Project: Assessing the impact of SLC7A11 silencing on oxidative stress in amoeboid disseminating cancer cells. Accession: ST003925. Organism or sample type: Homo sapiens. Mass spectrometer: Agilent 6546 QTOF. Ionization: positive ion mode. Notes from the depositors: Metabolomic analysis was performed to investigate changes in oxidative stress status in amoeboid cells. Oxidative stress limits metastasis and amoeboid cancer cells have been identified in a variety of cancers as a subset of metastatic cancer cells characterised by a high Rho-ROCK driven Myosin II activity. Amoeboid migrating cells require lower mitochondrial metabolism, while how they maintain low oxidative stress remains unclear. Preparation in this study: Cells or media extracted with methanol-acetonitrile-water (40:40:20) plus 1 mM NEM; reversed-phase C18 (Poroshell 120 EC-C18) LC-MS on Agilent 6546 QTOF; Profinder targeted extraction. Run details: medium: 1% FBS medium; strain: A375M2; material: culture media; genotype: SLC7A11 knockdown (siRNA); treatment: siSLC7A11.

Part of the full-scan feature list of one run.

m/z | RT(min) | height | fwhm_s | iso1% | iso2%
102.054 | 3.59 | 7.4e3 | 7 | - | -
101.059 | 3.59 | 7.2e3 | 5 | - | -
287.177 | 3.59 | 6.8e3 | 5 | - | -
351.156 | 3.59 | 6.7e3 | 6 | - | -
371.227 | 3.59 | 6.7e3 | 5 | - | -
109.075 | 3.59 | 6.6e3 | 4 | - | -
240.133 | 3.59 | 6.5e3 | 9 | - | -
1175.361 | 3.59 | 6.5e3 | 5 | 55 | -
713.308 | 3.59 | 6.5e3 | 5 | - | -
132.064 | 3.59 | 6.3e3 | 4 | - | -
798.303 | 3.59 | 6.3e3 | 4 | - | -
1013.305 | 3.59 | 6.1e3 | 5 | 45 | -
175.107 | 3.59 | 6.0e3 | 3 | - | -
235.117 | 3.60 | 3.6e4 | 5 | 15 | -
581.257 | 3.60 | 3.5e4 | 8 | 29 | 11
143.080 | 3.60 | 3.1e4 | 7 | 9 | -
150.054 | 3.60 | 3.0e4 | 6 | - | -
112.075 | 3.60 | 3.0e4 | 7 | - | -
310.107 | 3.60 | 2.6e4 | 11 | 16 | -
565.290 | 3.60 | 2.2e4 | 7 | 37 | -
102.091 | 3.60 | 2.0e4 | 12 | - | -
110.095 | 3.60 | 1.8e4 | 7 | - | -
310.115 | 3.60 | 1.6e4 | 7 | 20 | -
155.081 | 3.60 | 1.5e4 | 9 | - | -
237.122 | 3.60 | 1.4e4 | 6 | 15 | -
156.101 | 3.60 | 1.3e4 | 10 | - | -
434.210 | 3.60 | 1.2e4 | 8 | 29 | -
543.310 | 3.60 | 1.2e4 | 5 | - | -
852.408 | 3.60 | 1.1e4 | 6 | 43 | -
288.201 | 3.60 | 9.4e3 | 4 | - | -
370.152 | 3.60 | 9.1e3 | 4 | - | -
213.122 | 3.60 | 8.0e3 | 5 | - | -
236.138 | 3.60 | 7.9e3 | 11 | - | -
126.090 | 3.60 | 6.3e3 | 4 | - | -
182.080 | 3.60 | 6.0e3 | 9 | - | -
241.117 | 3.62 | 3.6e4 | 13 | 15 | -
254.148 | 3.62 | 2.6e4 | 12 | - | -
145.049 | 3.62 | 2.0e4 | 6 | - | -
147.112 | 3.62 | 1.8e4 | 12 | - | -
227.138 | 3.62 | 1.7e4 | 12 | - | -
304.184 | 3.62 | 1.3e4 | 13 | 20 | -
167.117 | 3.62 | 1.0e4 | 12 | - | -
874.389 | 3.62 | 9.5e3 | 6 | - | -
155.117 | 3.62 | 9.1e3 | 8 | - | -
490.167 | 3.62 | 8.0e3 | 10 | - | -
896.371 | 3.62 | 7.1e3 | 6 | - | -
858.420 | 3.62 | 6.9e3 | 6 | 65 | -
303.106 | 3.62 | 6.2e3 | 6 | - | -
587.273 | 3.64 | 3.7e4 | 7 | 36 | 8
199.070 | 3.64 | 2.6e4 | 9 | - | -
880.407 | 3.64 | 2.0e4 | 6 | 43 | 14
902.389 | 3.64 | 1.9e4 | 7 | 43 | -
603.239 | 3.64 | 1.6e4 | 9 | 33 | -
280.125 | 3.64 | 1.4e4 | 13 | - | -
153.065 | 3.64 | 1.1e4 | 11 | - | -
302.107 | 3.64 | 1.1e4 | 15 | - | -
667.214 | 3.65 | 1.5e4 | 10 | 34 | 43
661.197 | 3.65 | 6.1e3 | 11 | 41 | 51
844.241 | 3.65 | 6.1e3 | 8 | 32 | -
332.096 | 3.67 | 1.8e4 | 13 | 17 | -
202.179 | 3.67 | 1.2e4 | 7 | - | -
100.021 | 3.67 | 1.1e4 | 10 | - | -
725.172 | 3.67 | 6.5e3 | 12 | 42 | 74
229.163 | 3.67 | 6.2e3 | 10 | - | -
142.085 | 3.69 | 1.2e4 | 10 | - | -
551.110 | 3.69 | 1.0e4 | 9 | 29 | -
420.103 | 3.69 | 9.5e3 | 12 | - | -
146.026 | 3.69 | 9.4e3 | 8 | - | -
529.127 | 3.69 | 8.8e3 | 9 | 38 | -
398.121 | 3.69 | 6.7e3 | 13 | 25 | -
235.995 | 3.70 | 6.7e3 | 9 | - | -
204.133 | 3.72 | 4.3e4 | 10 | 10 | -
257.977 | 3.72 | 1.7e4 | 9 | - | -
374.080 | 3.72 | 1.2e4 | 13 | 22 | 37
158.018 | 3.72 | 7.3e3 | 7 | - | -
262.127 | 3.74 | 2.0e4 | 10 | 16 | -
267.143 | 3.74 | 1.9e4 | 8 | 15 | -
427.184 | 3.74 | 1.7e4 | 11 | 26 | -
449.165 | 3.74 | 1.7e4 | 10 | 24 | -
245.148 | 3.74 | 1.6e4 | 12 | 23 | -
239.104 | 3.74 | 1.0e4 | 19 | - | -
494.107 | 3.74 | 6.8e3 | 10 | - | -
286.174 | 3.75 | 3.4e4 | 15 | - | -
200.973 | 3.75 | 7.3e3 | 12 | - | -
433.187 | 3.75 | 6.0e3 | 12 | - | -
170.080 | 3.77 | 2.5e4 | 8 | - | -
106.064 | 3.77 | 2.1e4 | 8 | - | -
241.153 | 3.77 | 8.8e3 | 8 | - | -
302.118 | 3.77 | 8.8e3 | 8 | - | -
123.067 | 3.77 | 8.3e3 | 8 | - | -
484.124 | 3.79 | 7.1e3 | 10 | - | -
191.039 | 3.80 | 9.2e3 | 24 | - | -
132.986 | 3.82 | 3.6e4 | 6 | - | -
376.027 | 3.82 | 1.4e4 | 7 | 16 | -
242.983 | 3.82 | 8.5e3 | 10 | - | -
156.032 | 3.84 | 3.8e4 | 19 | 7 | -
383.113 | 3.84 | 3.1e4 | 10 | - | -
266.029 | 3.84 | 2.3e4 | 10 | 10 | -
405.089 | 3.84 | 1.8e4 | 8 | 19 | -
244.047 | 3.84 | 1.1e4 | 12 | - | -
175.118 | 3.84 | 9.6e3 | 16 | - | -
389.112 | 3.84 | 8.2e3 | 7 | - | -
205.067 | 3.84 | 7.5e3 | 10 | - | -
242.915 | 3.84 | 6.9e3 | 13 | - | -
156.040 | 3.84 | 6.9e3 | 12 | - | -
190.991 | 3.84 | 6.7e3 | 17 | - | -
219.025 | 3.85 | 3.1e4 | 10 | 8 | 10
212.973 | 3.85 | 2.4e4 | 13 | 12 | -
257.133 | 3.85 | 1.7e4 | 13 | - | -
142.017 | 3.85 | 7.2e3 | 21 | - | -
261.086 | 3.85 | 6.9e3 | 10 | - | -
279.115 | 3.87 | 1.6e4 | 9 | 27 | 23
390.188 | 3.87 | 1.4e4 | 9 | 26 | -
320.129 | 3.87 | 9.7e3 | 10 | - | -
324.034 | 3.87 | 7.6e3 | 11 | - | -
453.172 | 3.87 | 6.2e3 | 7 | - | -
485.076 | 3.87 | 6.1e3 | 11 | 38 | -
434.152 | 3.89 | 2.5e4 | 8 | 24 | -
140.067 | 3.89 | 1.6e4 | 12 | - | -
418.174 | 3.89 | 1.3e4 | 10 | 27 | 26
412.170 | 3.89 | 1.0e4 | 8 | 24 | -
346.016 | 3.89 | 8.3e3 | 12 | - | -
492.110 | 3.89 | 8.3e3 | 9 | 28 | -
302.052 | 3.89 | 8.0e3 | 12 | - | -
276.073 | 3.89 | 6.6e3 | 16 | - | -
339.988 | 3.89 | 6.1e3 | 19 | - | -
384.116 | 3.89 | 6.0e3 | 10 | - | -
353.051 | 3.90 | 1.4e4 | 9 | 16 | 41
216.053 | 3.90 | 1.2e4 | 19 | - | -
359.067 | 3.90 | 8.1e3 | 9 | - | -
202.037 | 3.90 | 7.4e3 | 12 | - | -
238.034 | 3.90 | 6.9e3 | 14 | - | -
163.052 | 3.94 | 8.7e3 | 15 | - | -
132.986 | 4.05 | 3.5e4 | 9 | 6 | -
420.102 | 4.05 | 5.9e3 | 10 | - | -
272.170 | 4.07 | 1.6e4 | 7 | - | -
236.898 | 4.07 | 7.6e3 | 12 | - | -
246.933 | 4.07 | 6.1e3 | 11 | - | -
118.920 | 4.09 | 7.5e3 | 11 | - | -
669.290 | 4.12 | 2.5e4 | 6 | 29 | -
214.917 | 4.12 | 1.2e4 | 11 | - | -
582.269 | 4.12 | 9.2e3 | 7 | 31 | -
158.995 | 4.12 | 8.6e3 | 16 | - | -
196.906 | 4.12 | 6.9e3 | 13 | - | -
126.127 | 4.12 | 6.9e3 | 8 | - | -
144.980 | 4.12 | 6.3e3 | 15 | - | -
600.279 | 4.14 | 1.6e4 | 10 | 31 | -
614.295 | 4.14 | 1.3e4 | 8 | 29 | -
711.309 | 4.14 | 9.0e3 | 5 | - | -
317.125 | 4.15 | 3.2e4 | 4 | - | -
310.107 | 4.15 | 1.8e4 | 7 | - | -
609.256 | 4.15 | 1.5e4 | 3 | 37 | -
332.096 | 4.15 | 1.0e4 | 7 | - | -
218.938 | 4.15 | 9.7e3 | 11 | - | -
449.165 | 4.15 | 7.1e3 | 5 | - | -
199.106 | 4.17 | 2.2e4 | 5 | - | -
110.974 | 4.17 | 1.7e4 | 5 | - | -
219.016 | 4.17 | 1.4e4 | 5 | - | -
581.257 | 4.17 | 1.0e4 | 4 | - | -
303.104 | 4.17 | 1.0e4 | 6 | - | -
587.273 | 4.17 | 9.3e3 | 4 | - | -
565.289 | 4.17 | 9.3e3 | 4 | - | -
426.116 | 4.17 | 7.5e3 | 4 | - | -
280.125 | 4.17 | 7.4e3 | 9 | - | -
346.990 | 4.17 | 6.8e3 | 6 | - | -
502.131 | 4.19 | 3.6e4 | 5 | 25 | -
118.085 | 4.19 | 3.4e4 | 5 | - | -
315.208 | 4.19 | 3.0e4 | 8 | 12 | -
254.148 | 4.19 | 2.1e4 | 5 | - | -
258.978 | 4.19 | 1.9e4 | 10 | - | -
524.113 | 4.19 | 1.8e4 | 5 | - | -
154.968 | 4.19 | 1.5e4 | 9 | - | -
147.112 | 4.19 | 1.4e4 | 5 | - | -
486.154 | 4.19 | 1.3e4 | 6 | 40 | 21
738.122 | 4.19 | 1.3e4 | 4 | - | -
262.127 | 4.19 | 1.2e4 | 6 | - | -
158.117 | 4.19 | 1.1e4 | 5 | - | -
112.075 | 4.19 | 1.1e4 | 5 | - | -
227.137 | 4.19 | 1.0e4 | 4 | - | -
188.004 | 4.19 | 1.0e4 | 4 | - | -
102.091 | 4.19 | 1.0e4 | 8 | - | -
110.096 | 4.19 | 8.0e3 | 6 | - | -
744.140 | 4.19 | 7.9e3 | 7 | - | -
434.210 | 4.19 | 7.6e3 | 4 | - | -
352.159 | 4.19 | 7.5e3 | 4 | - | -
156.101 | 4.19 | 7.4e3 | 5 | - | -
167.117 | 4.19 | 6.9e3 | 10 | - | -
105.044 | 4.20 | 3.4e4 | 6 | - | -
722.155 | 4.20 | 2.2e4 | 5 | 41 | -
210.140 | 4.20 | 1.9e4 | 8 | - | -
694.157 | 4.20 | 1.8e4 | 5 | - | -
914.179 | 4.20 | 1.7e4 | 5 | - | -
716.137 | 4.20 | 1.6e4 | 5 | 38 | -
936.162 | 4.20 | 1.4e4 | 6 | 36 | -
993.304 | 4.20 | 1.4e4 | 4 | - | -
930.146 | 4.20 | 1.3e4 | 5 | 41 | -
380.030 | 4.20 | 1.3e4 | 6 | - | -
314.083 | 4.20 | 1.3e4 | 6 | 14 | -
779.299 | 4.20 | 1.2e4 | 4 | - | -
274.090 | 4.20 | 1.1e4 | 4 | - | -
908.161 | 4.20 | 1.1e4 | 4 | - | -
971.321 | 4.20 | 1.1e4 | 4 | - | -
111.007 | 4.20 | 9.8e3 | 5 | - | -
252.970 | 4.20 | 9.6e3 | 6 | - | -
1207.311 | 4.20 | 9.5e3 | 4 | - | -
987.288 | 4.20 | 8.1e3 | 4 | - | -
1223.280 | 4.20 | 7.8e3 | 4 | - | -
700.167 | 4.20 | 7.0e3 | 4 | - | -
204.122 | 4.20 | 7.0e3 | 6 | - | -
952.129 | 4.20 | 6.2e3 | 5 | - | -
107.072 | 4.22 | 3.2e4 | 6 | - | -
229.153 | 4.22 | 2.9e4 | 7 | 16 | -
105.000 | 4.22 | 1.5e4 | 6 | - | -
643.026 | 4.22 | 1.2e4 | 5 | - | -
202.179 | 4.22 | 1.1e4 | 6 | - | -
169.096 | 4.22 | 9.9e3 | 11 | - | -
686.992 | 4.22 | 9.0e3 | 6 | - | -
572.055 | 4.22 | 7.8e3 | 4 | - | -
363.090 | 4.22 | 7.5e3 | 5 | - | -
444.987 | 4.24 | 3.7e4 | 7 | 22 | -
122.059 | 4.24 | 2.9e4 | 7 | - | -
637.013 | 4.24 | 2.6e4 | 5 | 23 | -
137.046 | 4.24 | 2.5e4 | 7 | 14 | -
658.995 | 4.24 | 2.3e4 | 5 | 23 | -
665.010 | 4.24 | 2.0e4 | 6 | 26 | -
615.031 | 4.24 | 1.8e4 | 5 | - | -
472.986 | 4.24 | 1.8e4 | 7 | - | -
407.028 | 4.24 | 1.8e4 | 5 | - | -
873.001 | 4.24 | 1.7e4 | 5 | 27 | -
153.081 | 4.24 | 1.6e4 | 7 | - | -
108.044 | 4.24 | 1.5e4 | 7 | - | -
851.019 | 4.24 | 1.2e4 | 5 | - | -
429.010 | 4.24 | 1.2e4 | 7 | 32 | -
857.035 | 4.24 | 1.2e4 | 4 | 33 | -
879.018 | 4.24 | 1.1e4 | 5 | - | -
230.980 | 4.24 | 9.0e3 | 5 | - | -
109.051 | 4.24 | 8.9e3 | 7 | - | -
466.972 | 4.24 | 8.6e3 | 6 | - | -
110.034 | 4.24 | 8.5e3 | 5 | - | -
294.099 | 4.24 | 8.4e3 | 5 | - | -
894.986 | 4.24 | 7.9e3 | 5 | - | -
680.978 | 4.24 | 7.9e3 | 7 | - | -
1087.008 | 4.24 | 7.4e3 | 4 | - | -
1108.990 | 4.24 | 6.0e3 | 4 | - | -
1093.027 | 4.24 | 6.0e3 | 4 | - | -
204.133 | 4.25 | 3.9e4 | 13 | 13 | -
552.047 | 4.25 | 2.4e4 | 4 | - | -
245.148 | 4.25 | 1.5e4 | 13 | 21 | -
574.029 | 4.25 | 8.8e3 | 5 | - | -
153.039 | 4.25 | 7.5e3 | 4 | - | -
124.990 | 4.25 | 6.2e3 | 7 | - | -
360.021 | 4.27 | 4.1e4 | 4 | 13 | -
241.152 | 4.27 | 3.4e4 | 13 | 13 | -
536.153 | 4.27 | 2.3e4 | 5 | 24 | -
473.085 | 4.27 | 2.1e4 | 4 | 40 | -
344.044 | 4.27 | 2.0e4 | 4 | 34 | -
530.135 | 4.27 | 1.9e4 | 6 | - | -
304.184 | 4.27 | 1.3e4 | 10 | - | -
158.127 | 4.27 | 1.2e4 | 12 | - | -
382.003 | 4.27 | 1.2e4 | 4 | - | -
153.101 | 4.27 | 1.1e4 | 15 | - | -
284.006 | 4.27 | 9.6e3 | 5 | - | -
618.106 | 4.27 | 9.6e3 | 4 | - | -
835.310 | 4.27 | 7.5e3 | 5 | - | -
375.993 | 4.27 | 7.5e3 | 4 | - | -
317.046 | 4.27 | 7.1e3 | 5 | - | -
413.048 | 4.27 | 6.5e3 | 5 | - | -
254.185 | 4.27 | 6.2e3 | 6 | - | -
514.158 | 4.27 | 6.1e3 | 5 | - | -
256.011 | 4.27 | 6.0e3 | 5 | - | -
174.110 | 4.29 | 3.6e4 | 10 | - | -
116.070 | 4.29 | 3.0e4 | 11 | - | -
110.059 | 4.29 | 1.7e4 | 10 | - | -
511.045 | 4.29 | 1.4e4 | 4 | - | -
558.135 | 4.29 | 8.8e3 | 5 | - | -
300.474 | 4.29 | 8.3e3 | 8 | - | -
300.496 | 4.29 | 7.7e3 | 9 | - | -
305.119 | 4.29 | 7.5e3 | 7 | - | -
898.479 | 4.29 | 6.9e3 | 5 | - | -
446.087 | 4.29 | 6.5e3 | 5 | - | -
338.118 | 4.29 | 6.3e3 | 22 | - | -
387.068 | 4.29 | 6.1e3 | 12 | - | -
152.031 | 4.30 | 3.6e4 | 8 | 7 | -
213.122 | 4.30 | 3.3e4 | 9 | 15 | -
224.101 | 4.30 | 2.6e4 | 9 | 15 | -
142.085 | 4.30 | 2.6e4 | 10 | 15 | -
167.080 | 4.30 | 2.3e4 | 10 | 17 | -
621.303 | 4.30 | 2.2e4 | 6 | 32 | -
254.159 | 4.30 | 2.2e4 | 10 | 20 | -
196.124 | 4.30 | 2.0e4 | 12 | - | -
114.102 | 4.30 | 2.0e4 | 10 | - | -
169.132 | 4.30 | 2.0e4 | 9 | - | -
282.154 | 4.30 | 1.9e4 | 8 | - | -
199.070 | 4.30 | 1.7e4 | 14 | - | -
467.153 | 4.30 | 1.7e4 | 7 | 20 | -
112.086 | 4.30 | 1.6e4 | 9 | - | -
304.136 | 4.30 | 1.6e4 | 8 | 29 | -
235.055 | 4.30 | 1.6e4 | 9 | - | -
240.133 | 4.30 | 1.3e4 | 9 | - | -
300.434 | 4.30 | 1.3e4 | 8 | - | -
300.455 | 4.30 | 1.2e4 | 8 | - | -
115.086 | 4.30 | 8.1e3 | 11 | - | -
131.128 | 4.30 | 6.2e3 | 11 | - | -
269.042 | 4.32 | 3.4e4 | 7 | 11 | -
319.019 | 4.32 | 3.2e4 | 8 | 15 | -
251.032 | 4.32 | 2.5e4 | 8 | 16 | -
539.143 | 4.32 | 1.9e4 | 8 | 31 | 20
281.060 | 4.32 | 1.8e4 | 9 | 32 | 18
470.042 | 4.32 | 1.5e4 | 7 | - | -
313.009 | 4.32 | 1.4e4 | 7 | - | -
300.413 | 4.32 | 1.3e4 | 9 | - | -
432.083 | 4.32 | 1.2e4 | 7 | 30 | -
459.011 | 4.32 | 1.1e4 | 9 | - | -
239.148 | 4.32 | 1.1e4 | 11 | - | -
643.284 | 4.32 | 8.4e3 | 6 | - | -
495.151 | 4.32 | 8.3e3 | 5 | - | -
442.051 | 4.32 | 8.3e3 | 6 | - | -
223.105 | 4.32 | 7.4e3 | 11 | - | -
212.138 | 4.32 | 6.8e3 | 9 | - | -
253.065 | 4.32 | 6.7e3 | 7 | - | -
464.026 | 4.32 | 6.6e3 | 6 | - | -
618.174 | 4.32 | 6.5e3 | 5 | - | -
213.543 | 4.32 | 6.3e3 | 6 | - | -
262.114 | 4.32 | 6.0e3 | 9 | - | -
300.518 | 4.32 | 6.0e3 | 8 | - | -
205.027 | 4.32 | 6.0e3 | 7 | - | -
430.071 | 4.32 | 5.9e3 | 6 | - | -
448.061 | 4.34 | 3.3e4 | 7 | 21 | -
251.068 | 4.34 | 2.3e4 | 8 | - | -
189.049 | 4.34 | 1.8e4 | 8 | - | -
327.065 | 4.34 | 1.5e4 | 10 | - | -
343.958 | 4.34 | 1.3e4 | 12 | - | -
273.049 | 4.34 | 1.3e4 | 9 | - | -
295.031 | 4.34 | 1.2e4 | 10 | - | -
258.153 | 4.34 | 9.6e3 | 13 | - | -
418.056 | 4.34 | 9.4e3 | 7 | - | -
153.065 | 4.34 | 8.6e3 | 7 | - | -
489.136 | 4.34 | 7.2e3 | 6 | - | -
303.041 | 4.34 | 6.2e3 | 10 | - | -
319.032 | 4.34 | 6.2e3 | 8 | - | -
325.036 | 4.35 | 3.4e4 | 7 | 14 | -
476.059 | 4.35 | 1.4e4 | 7 | 43 | -
124.023 | 4.35 | 1.2e4 | 12 | - | -
473.000 | 4.35 | 1.1e4 | 10 | - | -
621.065 | 4.35 | 9.9e3 | 7 | 43 | -
494.981 | 4.35 | 7.2e3 | 7 | - | -
173.091 | 4.37 | 3.0e4 | 9 | 13 | -
127.085 | 4.37 | 2.4e4 | 9 | - | -
541.079 | 4.37 | 2.2e4 | 7 | 35 | -
384.046 | 4.37 | 1.1e4 | 8 | - | -
481.138 | 4.37 | 1.0e4 | 7 | 47 | -
535.062 | 4.37 | 1.0e4 | 9 | 42 | -
519.091 | 4.37 | 8.8e3 | 8 | - | -
627.082 | 4.37 | 8.6e3 | 5 | 49 | -
343.042 | 4.37 | 8.3e3 | 11 | - | -
159.075 | 4.37 | 7.2e3 | 6 | - | -
106.013 | 4.37 | 6.9e3 | 14 | - | -
406.027 | 4.37 | 6.8e3 | 8 | - | -
352.096 | 4.39 | 3.7e4 | 7 | 26 | 22
100.038 | 4.39 | 2.3e4 | 9 | - | -
396.072 | 4.39 | 2.2e4 | 7 | 16 | -
127.050 | 4.39 | 1.7e4 | 9 | - | -
374.078 | 4.39 | 1.5e4 | 7 | 32 | 21
547.095 | 4.39 | 1.4e4 | 6 | 24 | -
692.101 | 4.39 | 1.1e4 | 7 | 40 | -
763.138 | 4.39 | 1.0e4 | 6 | 39 | -
538.189 | 4.39 | 9.1e3 | 8 | 29 | -
384.044 | 4.39 | 7.8e3 | 8 | - | -
417.243 | 4.39 | 7.6e3 | 11 | 39 | -
303.552 | 4.39 | 7.1e3 | 5 | - | -
525.101 | 4.39 | 6.4e3 | 6 | - | -
423.133 | 4.40 | 2.4e4 | 7 | 32 | 19
113.077 | 4.40 | 2.1e4 | 10 | - | -
214.000 | 4.40 | 1.8e4 | 8 | - | -
612.116 | 4.40 | 1.7e4 | 7 | 33 | -
227.032 | 4.40 | 1.6e4 | 9 | - | -
436.976 | 4.40 | 1.4e4 | 10 | - | -
401.006 | 4.40 | 1.4e4 | 10 | - | -
606.098 | 4.40 | 1.1e4 | 7 | - | -
618.132 | 4.40 | 1.1e4 | 6 | - | -
198.023 | 4.40 | 9.7e3 | 10 | - | -
152.018 | 4.40 | 7.5e3 | 9 | - | -
431.058 | 4.40 | 7.5e3 | 14 | - | -
590.124 | 4.40 | 7.3e3 | 6 | - | -
757.123 | 4.40 | 6.6e3 | 6 | - | -
596.140 | 4.40 | 6.3e3 | 6 | 47 | -
455.082 | 4.40 | 6.1e3 | 9 | - | -
461.092 | 4.42 | 3.8e4 | 7 | 19 | -
414.995 | 4.42 | 3.1e4 | 9 | 11 | -
467.109 | 4.42 | 1.6e4 | 7 | 26 | -
677.134 | 4.42 | 1.4e4 | 6 | 26 | -
258.026 | 4.42 | 1.0e4 | 10 | - | -
166.016 | 4.42 | 9.6e3 | 9 | - | -
458.958 | 4.42 | 9.3e3 | 11 | - | -
445.115 | 4.42 | 8.5e3 | 7 | 37 | -
261.023 | 4.42 | 7.7e3 | 8 | - | -
661.159 | 4.42 | 7.1e3 | 5 | 43 | -
422.988 | 4.42 | 6.6e3 | 10 | - | -
269.060 | 4.44 | 7.1e3 | 7 | - | -
419.094 | 4.45 | 5.8e3 | 6 | - | -
